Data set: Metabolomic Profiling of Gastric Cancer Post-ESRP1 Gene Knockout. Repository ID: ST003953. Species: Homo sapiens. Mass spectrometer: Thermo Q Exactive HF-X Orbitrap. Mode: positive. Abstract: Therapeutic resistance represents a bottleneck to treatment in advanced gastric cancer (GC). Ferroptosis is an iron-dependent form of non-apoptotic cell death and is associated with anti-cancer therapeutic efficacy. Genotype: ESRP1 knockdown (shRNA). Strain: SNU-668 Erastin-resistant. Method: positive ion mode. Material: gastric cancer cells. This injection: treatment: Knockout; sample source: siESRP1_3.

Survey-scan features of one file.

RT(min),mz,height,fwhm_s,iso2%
0.39,191.094,3.8e6,3,-
0.39,103.561,3.5e6,3,-
0.39,83.039,3.2e6,3,-
0.39,101.025,3.0e6,3,-
0.39,102.022,2.9e6,3,-
0.39,190.097,2.8e6,3,-
0.39,118.035,2.5e6,3,-
0.39,71.030,2.5e6,3,-
0.39,95.044,2.4e6,3,-
0.39,163.045,2.1e6,3,-
0.39,168.050,1.9e6,2,-
0.39,91.045,1.8e6,3,-
0.39,91.543,1.7e6,3,-
0.39,74.531,1.7e6,3,-
0.39,94.546,1.7e6,3,-
0.39,115.012,1.7e6,3,-
0.39,142.035,1.6e6,3,-
0.39,117.040,1.5e6,3,-
0.39,74.033,1.4e6,3,-
0.39,211.092,1.4e6,3,-
0.39,141.051,1.3e6,3,-
0.39,186.061,1.3e6,2,-
0.39,138.027,1.3e6,2,-
0.39,161.029,1.3e6,3,-
0.39,77.009,1.2e6,2,-
0.39,132.998,1.2e6,3,-
0.39,251.001,1.2e6,2,-
0.39,175.045,1.1e6,3,-
0.39,160.037,1.1e6,2,-
0.39,231.970,1.1e6,2,-
0.39,156.014,1.0e6,3,-
0.39,157.058,9.0e5,2,-
0.39,208.955,8.9e5,2,-
0.39,274.017,8.9e5,2,-
0.39,140.055,8.5e5,3,-
0.39,285.153,8.2e5,24,-
0.39,161.066,7.9e5,2,-
0.40,218.983,8.2e6,2,-
0.40,261.030,7.3e6,2,32
0.40,241.999,6.9e6,2,-
0.40,123.014,3.5e6,3,14
0.40,284.046,3.5e6,2,32
0.40,169.046,2.8e6,2,-
0.40,303.077,2.5e6,2,-
0.40,200.973,2.5e6,2,-
0.40,219.984,2.2e6,2,-
0.40,220.981,2.1e6,2,-
0.40,160.082,2.1e6,3,-
0.40,223.989,2.0e6,2,-
0.40,116.071,2.0e6,26,-
0.40,207.107,2.0e6,3,-
0.40,243.997,1.9e6,2,-
0.40,119.055,1.9e6,3,-
0.40,230.123,1.6e6,3,-
0.40,187.081,1.5e6,3,-
0.40,265.015,1.5e6,2,-
0.40,231.139,1.2e6,2,-
0.40,119.019,9.3e5,3,-
0.40,190.074,8.8e5,2,-
0.40,149.953,8.8e5,3,-
0.40,89.108,8.8e5,2,-
0.41,215.087,5.0e6,2,-
0.41,133.097,1.3e6,2,-
0.42,204.957,7.4e6,2,-
0.42,272.944,7.1e6,1,-
0.42,288.918,4.0e6,2,-
0.42,237.069,2.8e6,2,-
0.42,309.203,2.0e6,6,-
0.42,185.115,1.6e6,3,-
0.42,304.892,1.5e6,2,-
0.42,220.931,1.5e6,2,-
0.42,237.146,1.5e6,15,-
0.42,167.104,1.1e6,8,-
0.42,136.073,7.7e5,5,-
0.42,158.964,1.3e7,2,-
0.42,191.077,1.2e7,2,-
0.42,169.095,9.6e6,3,10
0.42,129.139,6.8e6,2,-
0.42,239.161,6.1e6,4,-
0.42,301.140,5.2e6,14,-
0.42,112.112,4.6e6,3,-
0.42,310.912,4.1e6,2,-
0.42,378.900,3.5e6,1,-
0.42,218.186,3.0e6,2,-
0.42,72.081,2.8e6,3,-
0.42,446.887,2.7e6,1,-
0.42,294.939,2.7e6,1,-
0.42,327.051,2.2e6,2,-
0.42,394.874,2.2e6,2,-
0.42,362.925,2.2e6,2,-
0.42,317.114,2.1e6,10,-
0.42,343.025,2.1e6,2,-
0.42,462.860,2.0e6,1,-
0.42,217.047,1.9e6,5,-
0.42,430.913,1.7e6,2,-
0.42,304.261,1.5e6,10,-
0.42,255.135,1.4e6,9,-
0.42,256.928,1.4e6,1,-
0.42,161.128,1.4e6,6,-
0.42,294.884,1.2e6,1,-
0.42,259.064,1.2e6,2,-
0.42,275.038,1.1e6,2,-
0.42,305.000,9.5e5,1,-
0.42,320.995,7.9e5,3,-
0.43,106.951,9.5e6,2,-
0.43,258.899,9.3e6,2,-
0.43,248.891,7.5e6,2,-
0.43,174.938,7.1e6,3,-
0.43,316.878,5.3e6,2,-
0.43,332.852,3.9e6,2,-
0.43,232.917,3.6e6,2,-
0.43,300.904,2.9e6,1,-
0.43,326.886,2.5e6,2,-
0.43,83.047,2.4e6,4,-
0.43,338.860,2.2e6,1,-
0.43,270.873,2.1e6,1,-
0.43,223.024,1.9e6,2,-
0.43,384.865,1.8e6,2,-
0.43,262.907,1.7e6,2,-
0.43,322.886,1.6e6,1,-
0.43,298.187,1.6e6,2,-
0.43,400.839,1.6e6,1,-
0.43,284.888,1.6e6,2,-
0.43,354.834,1.4e6,1,-
0.43,254.899,1.4e6,1,-
0.43,335.011,1.4e6,2,-
0.43,260.897,1.4e6,2,-
0.43,186.912,1.4e6,2,-
0.43,468.827,1.4e6,1,-
0.43,452.852,1.3e6,1,-
0.43,348.826,1.3e6,2,-
0.43,202.886,1.3e6,2,-
0.43,322.844,1.2e6,2,-
0.43,278.923,1.1e6,1,-
0.43,311.035,9.5e5,1,-
0.43,192.910,8.6e5,2,-
0.43,176.936,8.3e5,2,-
0.43,348.990,7.9e5,3,-
0.43,207.051,6.8e6,3,-
0.43,190.912,5.8e6,2,-
0.43,264.865,4.0e6,2,-
0.43,124.923,3.2e6,2,-
0.43,182.902,2.8e6,2,-
0.43,274.873,2.5e6,2,-
0.43,185.069,2.3e6,5,-
0.43,300.862,2.2e6,2,-
0.43,316.836,1.4e6,2,-
0.43,260.844,1.2e6,2,-
0.43,384.844,1.1e6,2,-
0.43,280.839,9.9e5,2,-
0.43,206.886,9.8e5,2,-
0.44,219.083,1.3e7,2,-
0.44,232.896,1.2e7,2,-
0.44,248.870,7.8e6,2,-
0.44,235.057,7.7e6,2,-
0.44,216.923,6.3e6,2,-
0.44,296.024,6.3e6,2,-
0.44,212.852,6.1e6,2,-
0.44,189.160,4.6e6,2,-
0.44,234.894,4.4e6,2,-
0.44,264.844,4.3e6,2,-
0.44,250.868,3.8e6,2,-
0.44,200.041,3.8e6,2,-
0.44,238.862,3.4e6,2,-
0.44,198.876,3.4e6,3,-
0.44,216.014,3.1e6,2,-
0.44,306.849,2.6e6,2,-
0.44,322.823,2.5e6,2,-
0.44,266.842,2.3e6,2,-
0.44,218.920,2.2e6,2,-
0.44,214.850,1.4e6,2,-
0.44,222.888,1.3e6,3,-
0.44,390.811,1.3e6,2,-
0.44,324.820,1.2e6,2,-
0.44,148.935,1.2e6,2,-
0.44,374.795,1.1e6,9,-
0.44,135.977,1.1e6,2,-
0.44,364.011,1.0e6,2,-
0.44,183.110,1.0e6,2,-
0.44,380.782,9.3e5,2,-
0.44,231.988,7.8e5,2,-
0.45,80.948,1.2e7,3,-
0.45,213.075,1.0e7,2,-
0.45,98.919,8.3e6,3,-
0.45,168.964,7.0e6,2,-
0.45,245.233,7.0e6,2,-
0.45,274.042,6.7e6,2,-
0.45,82.945,5.1e6,3,-
0.45,311.998,5.0e6,2,-
0.45,165.988,4.3e6,2,-
0.45,178.059,4.1e6,4,-
0.45,150.014,4.1e6,3,-
0.45,259.985,3.9e6,2,-
0.45,221.018,3.3e6,3,-
0.45,254.836,3.2e6,2,-
0.45,222.868,2.9e6,2,-
0.45,238.841,2.8e6,2,-
0.45,254.815,2.6e6,2,-
0.45,116.891,2.5e6,2,-
0.45,224.865,2.5e6,2,-
